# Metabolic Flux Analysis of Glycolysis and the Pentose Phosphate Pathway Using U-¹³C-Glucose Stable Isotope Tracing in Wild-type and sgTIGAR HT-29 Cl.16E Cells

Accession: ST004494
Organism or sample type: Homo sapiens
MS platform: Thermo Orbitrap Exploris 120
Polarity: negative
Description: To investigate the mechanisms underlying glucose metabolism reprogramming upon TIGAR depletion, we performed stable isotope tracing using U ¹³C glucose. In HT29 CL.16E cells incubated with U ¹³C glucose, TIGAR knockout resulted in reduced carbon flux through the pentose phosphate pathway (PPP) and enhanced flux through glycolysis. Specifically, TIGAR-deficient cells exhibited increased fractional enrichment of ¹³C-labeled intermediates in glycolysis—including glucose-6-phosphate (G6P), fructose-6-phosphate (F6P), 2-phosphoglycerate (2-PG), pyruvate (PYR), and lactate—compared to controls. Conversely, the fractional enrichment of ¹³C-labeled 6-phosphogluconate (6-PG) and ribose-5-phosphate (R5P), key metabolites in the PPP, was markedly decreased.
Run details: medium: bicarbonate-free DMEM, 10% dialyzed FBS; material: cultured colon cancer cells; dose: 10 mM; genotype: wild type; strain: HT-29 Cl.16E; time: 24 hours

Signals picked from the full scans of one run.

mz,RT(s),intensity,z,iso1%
250.9880,322,5.7e5,-,-
249.9846,322,4.5e5,-,-
183.9707,322,4.5e5,-,-
171.0379,322,4.1e5,-,-
343.0829,322,4.1e5,-,-
152.0634,322,3.7e5,-,-
194.9969,322,2.9e5,-,-
234.1087,322,2.7e5,-,-
100.9336,322,2.0e6,-,-
187.9842,322,1.9e6,-,-
323.1078,322,1.9e6,-,-
320.0978,322,1.9e6,-,-
111.0088,322,1.7e6,-,-
173.0446,322,1.6e6,-,-
200.9863,322,1.5e6,1,9
321.1011,322,1.2e6,-,-
346.0930,322,1.1e6,-,-
319.0944,322,1.1e6,-,-
112.0122,322,8.1e5,-,-
344.0863,322,7.9e5,-,-
368.0749,322,7.6e5,-,-
115.0222,322,7.5e5,-,-
231.0987,322,7.3e5,1,14
342.0796,322,6.9e5,-,-
168.0278,322,6.9e5,-,-
115.0037,322,6.8e5,-,-
345.0897,322,6.7e5,-,-
369.0783,322,6.1e5,-,-
317.0877,322,5.3e5,-,-
341.0761,322,5.2e5,-,-
318.0910,322,4.9e5,-,-
538.1131,322,3.1e5,-,-
521.9834,322,3.0e5,-,-
542.1267,322,3.0e5,1,45
540.1202,322,2.7e5,-,-
99.9258,322,2.5e5,-,-
537.1101,322,2.4e5,-,-
541.1236,322,2.3e5,-,-
315.0810,322,2.2e5,-,-
174.9884,322,2.0e5,-,-
380.0357,322,2.0e5,-,-
202.0788,322,1.6e6,1,18
347.0964,322,8.8e5,-,-
367.0717,322,5.5e5,-,-
186.9808,322,5.4e5,-,-
364.0616,322,5.0e5,-,-
366.0683,322,4.4e5,-,-
116.0255,322,4.2e5,-,-
447.0900,322,3.6e5,-,-
363.0581,322,3.3e5,-,-
654.2782,322,3.2e5,-,-
539.1167,322,3.1e5,-,-
815.1419,322,2.9e5,-,-
365.0648,322,2.8e5,-,-
476.1392,322,2.7e5,-,-
235.1120,322,2.6e5,-,-
379.1358,322,2.6e5,-,-
152.0597,322,2.5e5,-,-
548.9822,322,2.2e5,-,-
232.9774,322,2.1e5,-,-
265.1480,322,2.0e5,-,-
156.9965,322,1.9e5,-,-
172.0412,323,9.9e5,-,-
74.0239,323,8.3e5,-,-
71.0139,323,4.0e5,-,-
207.0614,323,3.1e5,-,-
469.0719,323,2.8e5,-,-
529.0069,323,2.5e5,1,54
204.0513,323,2.4e5,-,-
339.0696,323,2.2e5,-,-
226.0939,323,1.8e6,-,-
225.0905,323,1.3e6,-,-
119.0171,323,1.3e6,-,-
118.0138,323,1.2e6,-,-
307.0855,323,6.9e5,-,-
92.0345,323,6.7e5,-,-
223.0838,323,6.1e5,-,-
192.0231,323,4.0e5,-,-
372.9633,323,3.8e5,-,-
210.0715,323,3.2e5,-,-
114.0561,323,3.2e5,-,-
211.0748,323,2.8e5,-,-
406.0640,323,2.3e5,-,-
446.0866,323,2.1e5,-,-
195.0332,323,1.7e6,-,-
309.0922,323,1.1e6,-,-
308.0888,323,9.5e5,-,-
306.0822,323,9.2e5,-,-
310.0955,323,7.3e5,-,-
305.0788,323,5.9e5,-,-
224.0871,323,5.2e5,-,-
221.0771,323,5.1e5,-,-
331.0742,323,4.5e5,-,-
304.0754,323,3.4e5,-,-
328.0642,323,2.7e5,-,-
120.0316,323,2.2e5,-,-
406.5657,323,2.0e5,-,-
209.0681,323,1.9e5,-,-
407.5690,324,5.3e5,2,78
118.0331,324,4.6e5,-,-
528.0036,324,4.5e5,-,-
117.0298,324,3.7e5,-,-
353.0560,324,3.7e5,-,-
404.5589,324,3.5e5,2,33
73.0206,324,2.8e5,-,-
354.0593,324,2.8e5,-,-
352.0526,324,2.7e5,-,-
332.0776,324,2.7e5,-,-
330.0709,324,2.3e5,-,-
273.9812,324,1.9e5,-,-
119.0171,324,1.5e6,-,-
115.0037,324,1.1e6,1,13
290.0598,324,7.7e5,-,-
117.0104,324,6.7e5,-,-
89.0437,324,6.6e5,-,-
407.0673,324,6.0e5,-,-
92.0345,324,5.5e5,-,-
154.9986,324,4.1e5,-,-
115.9208,324,4.1e5,-,-
85.0295,324,2.1e5,-,-
334.0237,324,1.9e5,-,-
193.0264,324,1.8e6,-,-
294.0732,324,1.4e6,-,-
293.0699,324,1.2e6,-,-
291.0631,324,9.8e5,-,-
295.0766,324,8.0e5,-,-
292.0665,324,6.0e5,-,-
289.0564,324,3.0e5,-,-
338.0371,324,2.8e5,-,-
145.9826,324,2.7e5,-,-
337.0338,324,2.6e5,-,-
316.0551,324,2.6e5,-,-
127.9720,324,2.6e5,-,-
313.0450,324,1.9e5,-,-
194.9058,324,7.8e5,-,-
335.0271,324,1.9e5,-,-
88.0404,325,1.2e6,-,-
221.0212,325,5.3e5,-,-
220.0179,325,4.7e5,-,-
240.0287,325,3.2e5,-,-
239.0253,325,3.0e5,-,-
217.0078,325,2.5e5,1,16
158.0256,325,2.2e5,-,-
219.0145,325,2.1e5,-,-
157.0222,325,2.0e5,-,-
307.1147,325,1.1e6,1,15
272.0541,325,1.9e5,-,-
329.0488,325,1.9e5,-,-
265.0331,325,1.1e6,-,-
194.9058,325,1.1e6,-,-
331.0555,325,5.9e5,-,-
92.0345,325,3.7e5,-,-
280.1038,325,3.2e5,-,-
330.0522,326,4.2e5,-,-
653.2749,326,3.2e5,-,-
328.0454,326,2.9e5,-,-
655.2816,326,1.4e6,1,2
644.2447,326,6.1e5,1,14
647.2547,326,4.8e5,1,13
133.0522,326,2.3e5,-,-
357.1038,326,4.5e5,1,10
154.0622,327,5.9e5,-,-
225.0993,327,2.0e6,1,10
310.0770,327,4.0e5,1,9
239.0398,327,2.4e5,-,-
243.0623,328,2.9e5,1,13
257.0780,329,2.2e5,1,11
116.9286,329,7.1e5,-,-
199.0555,329,5.9e5,-,-
284.0332,329,2.4e5,-,-
116.9725,329,2.5e5,-,-
334.1257,330,4.0e5,-,-
143.9915,330,5.3e5,-,-
146.9660,331,1.9e6,-,-
387.0262,331,3.1e5,1,14
410.9874,331,2.0e5,-,-
305.0231,331,4.0e5,1,13
116.9286,331,7.2e5,-,-
73.0295,331,3.0e5,-,-
223.0200,331,2.9e5,-,-
116.9725,331,2.8e5,-,-
121.0328,332,8.1e5,-,-
203.0231,332,2.4e5,-,-
143.9915,332,5.4e5,-,-
76.0396,332,1.5e6,-,-
73.0295,332,1.1e6,-,-
174.0408,332,6.6e5,-,-
145.0506,332,3.1e5,1,7
75.0362,333,6.8e5,-,-
180.0609,333,3.9e5,-,-
194.9058,333,1.2e6,-,-
176.0475,333,4.3e5,-,-
179.0577,333,4.2e5,-,-
74.0329,333,3.4e5,-,-
178.0542,333,3.2e5,-,-
99.0088,333,3.2e5,-,-
120.0294,334,1.9e6,-,-
119.0261,334,1.6e6,-,-
75.0362,334,1.2e6,-,-
74.0329,334,5.7e5,-,-
103.0222,334,5.2e5,-,-
99.0088,334,4.5e5,-,-
116.9286,334,6.8e5,-,-
174.0165,334,6.0e5,-,-
78.9590,334,5.7e5,-,-
91.0505,334,5.0e5,-,-
203.0230,334,2.6e5,-,-
96.9696,334,4.4e5,-,-
374.0385,334,2.2e5,-,-
352.0566,335,1.4e6,1,14
116.9285,335,6.9e5,-,-
343.0911,335,4.7e5,-,-
258.0385,335,3.6e5,-,-
171.0064,335,3.0e5,-,-
261.0485,335,2.2e5,-,-
745.0850,335,2.1e5,-,-
193.0263,335,1.9e6,-,-
111.0088,335,8.3e5,-,-
273.9418,335,3.3e5,-,-
130.0874,335,3.2e5,-,-
748.0951,335,2.7e5,-,-
664.0852,335,2.7e5,-,-
234.0287,335,7.3e5,-,-
112.0122,335,4.7e5,-,-
216.0181,335,3.9e5,-,-
642.1031,336,1.8e6,-,-
310.0587,336,8.9e5,-,-
310.5604,336,8.4e5,-,-
309.0553,336,8.4e5,-,-
639.0932,336,7.7e5,-,-
642.6047,336,4.9e5,-,-
229.0118,336,4.5e5,-,-
643.6081,336,4.0e5,-,-
92.0345,336,3.8e5,-,-
224.0235,336,3.7e5,-,-
725.1111,336,3.7e5,-,-
700.1053,336,3.4e5,-,-
333.9540,336,2.4e5,-,-
639.5949,336,2.4e5,1,58
201.0255,336,1.6e6,1,17
640.0961,336,8.7e5,-,-
306.5470,336,5.3e5,-,-
633.0733,336,4.9e5,-,-
634.0763,336,4.8e5,-,-
665.0882,336,4.1e5,-,-
726.1139,336,3.2e5,-,-
721.0493,336,3.2e5,-,-
723.1037,336,2.9e5,1,51
113.0267,336,2.9e5,-,-
653.0932,336,2.8e5,2,77
579.1220,336,2.5e5,-,-
404.9757,336,2.4e5,-,-
718.0872,336,2.3e5,-,-
720.0459,336,2.3e5,-,-
211.0013,336,2.2e5,-,-
657.0747,336,2.2e5,1,49
719.0427,336,2.2e5,-,-
158.9391,336,2.2e5,-,-
975.6522,336,2.0e5,-,-
578.1189,336,2.0e5,-,-
961.1480,336,2.0e5,-,-
202.0788,336,2.0e6,1,17
636.0829,336,1.5e6,1,19
78.9590,336,1.3e6,-,-
196.8949,336,9.0e5,-,-
635.0794,336,8.1e5,-,-
201.0710,336,7.1e5,1,18
507.0905,336,6.9e5,-,-
309.5571,336,6.3e5,-,-
610.0874,336,6.1e5,-,-
722.0529,336,4.9e5,-,-
111.0200,336,4.1e5,1,15
666.0920,336,4.0e5,-,-
114.0301,336,3.4e5,-,-
663.0820,336,3.4e5,-,-
697.0948,336,3.1e5,1,45
386.9651,336,2.9e5,-,-
660.0842,336,2.7e5,-,-
136.8917,336,2.6e5,-,-
659.0817,336,2.5e5,-,-
349.9033,336,2.5e5,-,-
88.0404,336,2.0e5,-,-
658.0642,336,1.9e5,-,-
172.0008,337,2.0e6,-,-
345.0088,337,1.3e6,-,-
203.0866,337,1.1e6,-,-
91.0504,337,5.9e5,-,-
180.9000,337,4.7e5,-,-
628.0562,337,4.4e5,-,-
290.0653,337,3.4e5,-,-
193.9033,337,2.4e5,-,-
664.5865,337,2.4e5,-,-
306.0452,337,2.3e5,-,-
178.8843,337,2.3e5,-,-
649.5829,337,2.2e5,2,75
105.0379,337,8.9e5,-,-
195.0331,337,8.8e5,-,-
134.8947,337,7.7e5,-,-
196.0365,337,7.2e5,-,-
114.0188,337,4.2e5,-,-
150.0310,337,4.0e5,-,-
197.0398,337,3.5e5,-,-
418.9896,337,3.4e5,-,-
492.0724,337,3.1e5,-,-
417.9862,337,2.9e5,-,-
115.0222,337,2.8e5,-,-
101.0244,337,2.7e5,-,-
746.0884,337,2.1e5,-,-
133.0143,337,6.3e5,-,-
104.0345,337,4.1e5,-,-
135.0210,337,3.4e5,-,-
136.0243,337,3.2e5,-,-
186.0408,337,2.9e5,-,-
231.0622,337,2.7e5,-,-
306.0692,337,2.3e5,-,-
149.0277,337,2.3e5,-,-
747.0917,337,2.2e5,-,-
102.0278,337,2.1e5,-,-
74.0248,337,2.3e5,-,-
194.9058,338,1.2e6,-,-
308.0759,338,1.1e6,-,-
300.0490,338,3.6e5,1,12
96.9696,338,1.7e6,-,-
640.1392,338,5.5e5,-,-
115.0037,338,2.6e5,1,15
341.0462,339,1.4e6,1,34
340.0429,339,9.7e5,-,-
133.0143,339,7.2e5,1,14
639.1360,339,6.9e5,-,-
638.1326,339,6.6e5,-,-
317.0578,339,5.7e5,-,-
343.0530,339,5.5e5,-,-
423.0494,339,4.2e5,1,34
641.1426,339,4.1e5,1,33
661.1182,339,3.9e5,-,-
660.1147,339,3.7e5,-,-
422.0461,339,3.1e5,-,-
662.1215,339,3.1e5,-,-
637.1293,339,2.9e5,-,-
683.1004,339,2.7e5,-,-
663.1249,339,2.5e5,1,40
682.0969,339,2.2e5,-,-
684.1033,339,2.1e5,1,55
505.0525,339,2.1e5,1,28
445.0314,339,2.0e5,1,36
316.0544,339,1.9e5,-,-
74.0247,339,2.3e5,-,-
131.0350,339,2.1e5,-,-
149.0366,340,2.5e5,-,-
154.0622,340,2.8e5,-,-
168.0431,340,5.2e5,1,6
143.9915,340,3.7e5,-,-
146.9660,340,1.3e6,-,-
305.0231,340,2.1e5,-,-
152.0467,341,1.6e6,-,-
134.0361,341,1.1e6,-,-
151.0433,341,1.0e6,-,-
133.0328,341,7.2e5,-,-
147.0299,341,6.1e5,1,11
149.0366,341,4.1e5,-,-
150.0400,341,3.9e5,-,-
134.8947,341,3.7e5,-,-
131.0261,341,3.3e5,-,-
132.0294,341,2.6e5,-,-
129.0194,341,4.4e5,-,-
282.9577,341,3.7e5,-,-
116.0255,341,1.9e5,-,-
168.9812,341,4.3e5,-,-
124.0074,341,4.2e5,-,-
456.0282,341,3.8e5,-,-
216.9846,341,3.8e5,-,-
234.0287,341,3.5e5,-,-
195.9921,341,3.4e5,-,-
453.0180,341,3.2e5,-,-
136.0074,341,3.0e5,-,-
232.0130,341,2.4e5,-,-
202.9689,342,1.0e6,-,-
432.0328,342,6.8e5,-,-
431.0293,342,6.1e5,-,-
433.0361,342,4.2e5,1,46
260.9391,342,5.1e5,-,-
426.0126,342,4.1e5,-,-
338.9887,342,3.2e5,-,-
244.0404,342,2.0e5,-,-
488.8771,342,1.3e6,-,-
412.8697,342,1.1e6,1,17
280.0616,342,9.0e5,-,-
330.8793,342,6.8e5,-,-
397.8897,342,5.3e5,-,-
610.7997,342,4.7e5,-,-
608.8358,342,4.3e5,-,-
684.8308,342,2.7e5,-,-
178.9221,342,2.7e5,-,-
275.0448,342,1.9e5,-,-
262.0510,342,1.9e5,-,-
201.0710,343,1.1e6,1,17
586.8541,343,6.0e5,-,-
706.8127,343,4.0e5,-,-
554.7790,343,2.8e5,-,-
782.8078,343,2.4e5,-,-
